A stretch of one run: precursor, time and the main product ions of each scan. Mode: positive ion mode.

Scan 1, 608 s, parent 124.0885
83.0625=2
101.9494=1
107.0585=1
110.9609=1
124.0871=100

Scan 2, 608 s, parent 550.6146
107.9706=14
117.1355=15
119.1560=13
123.0737=16
132.9845=19
158.9623=45
226.9433=19
239.1548=14
245.9422=37
276.0315=14
276.9486=28
298.3465=100
343.2145=24
345.2337=21
372.9720=14
503.4166=16
530.3524=17
548.5158=26

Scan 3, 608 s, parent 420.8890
82.9323=26
90.9827=24
111.0730=38
175.0590=24
179.1041=25
216.9173=100
216.9599=25
218.0822=29
219.0067=35
226.9518=51
247.1660=38
256.1315=40
284.1362=25
284.9651=35
286.9941=36
321.1294=30
375.9497=27
419.2756=51

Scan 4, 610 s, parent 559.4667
90.9785=35
158.9594=29
165.1242=14
165.1626=18
218.9198=18
226.9456=32
253.1410=14
263.2430=19
279.8700=19
354.9861=17
423.9650=21
437.9605=14
536.3513=19
539.3700=20
557.2692=24
557.3193=14
557.5037=32
559.4697=100

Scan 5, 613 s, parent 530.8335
90.9783=23
122.9850=5
158.9669=10
160.1148=4
190.0180=7
190.9269=4
200.9438=4
226.9071=4
226.9480=100
227.9539=5
229.0806=4
254.9925=5
265.9573=7
277.2398=5
320.8448=4
340.3053=5
426.8045=6
471.2762=4

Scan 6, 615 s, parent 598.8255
90.9707=5
156.9461=5
158.9678=18
200.9519=5
226.9051=6
226.9489=100
297.2996=6
301.1676=6
312.3232=8
324.0001=5
324.9969=5
340.3662=5
362.9276=20
364.9201=5
393.8729=5
404.9229=7
530.9902=6
540.3273=6

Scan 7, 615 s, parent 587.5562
107.0325=35
158.9623=100
200.9456=29
204.9779=26
217.0436=26
226.9536=56
269.0258=43
291.9378=35
311.2946=30
329.1492=29
358.9758=28
485.2962=26
530.3586=32
543.9822=26
565.3804=35
585.2401=27
585.4543=29
585.4962=44

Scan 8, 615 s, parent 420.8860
90.9794=69
146.9817=100
158.9545=96
177.1600=51
203.0416=57
215.0232=43
216.8814=45
216.9226=69
221.0565=82
226.9515=88
241.9958=43
284.9891=41
286.9828=88
325.1974=51
351.0127=43
351.1174=49
363.2208=47
404.2498=43

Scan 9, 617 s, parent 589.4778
170.0257=7
174.9535=7
175.0348=7
200.9511=9
216.9159=7
226.9377=8
227.9500=12
259.1323=7
310.3167=7
368.9535=7
468.9598=8
522.9716=9
536.8600=8
542.2001=10
563.0171=8
587.5047=25
587.5574=100
589.4813=38

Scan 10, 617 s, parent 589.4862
101.0593=6
174.0538=9
174.9534=8
211.2060=6
226.9530=12
282.9495=8
318.9873=6
354.9857=7
383.0179=10
426.7558=22
426.9070=8
450.9706=6
586.5953=11
586.9750=9
587.4203=28
587.5057=58
587.5460=99
589.4820=100

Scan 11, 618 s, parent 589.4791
158.9594=8
173.0464=10
226.9552=12
234.0177=8
255.1217=10
258.0305=8
272.0291=12
302.1299=10
311.2413=12
319.0499=13
320.8665=9
340.3421=9
451.1642=11
581.5307=9
586.5076=9
586.9702=10
587.5442=99
589.4822=100

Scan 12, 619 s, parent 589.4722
80.9501=8
218.9226=8
226.9498=24
272.9842=8
284.9301=7
285.0668=7
356.9728=8
372.9743=9
387.0010=8
408.0961=10
422.0726=8
519.0298=8
548.9725=8
586.4732=8
587.3304=7
587.4290=9
587.5538=100
587.9470=14

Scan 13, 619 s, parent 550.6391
90.9737=23
158.9635=45
177.1185=31
203.1798=26
226.9485=51
243.9400=50
251.0057=21
276.9459=37
296.3305=26
298.3461=100
313.2660=23
315.0420=27
403.2019=23
480.9909=47
486.3104=23
493.2477=24
547.4611=26
548.6262=37

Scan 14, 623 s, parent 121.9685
121.0791=5
121.9653=100
122.0748=15
122.0953=10

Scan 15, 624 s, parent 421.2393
80.9499=26
99.0415=33
158.9608=29
175.1440=22
205.9581=26
216.9172=25
218.9226=42
221.0482=100
226.9472=40
321.1354=35
322.1480=26
347.3460=25
355.0290=26
374.9273=25
375.2560=24
383.0023=27
418.9922=27
419.2509=47

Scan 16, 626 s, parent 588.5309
158.9657=8
216.9252=7
226.9535=6
233.0309=3
264.2703=3
283.1677=3
284.9592=3
306.2480=5
385.0439=3
421.2298=3
450.9839=3
483.1886=3
493.8426=3
551.0369=3
574.5545=3
585.4037=3
586.4451=3
588.5260=100

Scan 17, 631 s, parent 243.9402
85.1047=9
90.9747=5
107.9670=32
123.1007=5
177.0135=10
199.9831=7
228.8987=7
242.2560=31
242.2808=100

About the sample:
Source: Homo sapiens
MS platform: impact
Study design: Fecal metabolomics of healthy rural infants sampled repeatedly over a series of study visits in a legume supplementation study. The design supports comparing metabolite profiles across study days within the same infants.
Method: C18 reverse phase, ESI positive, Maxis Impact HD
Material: feces
Time: day 6
Extract: ethanol-water (9:1)
Clinical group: healthy
Dataset: Malawi Legume Study
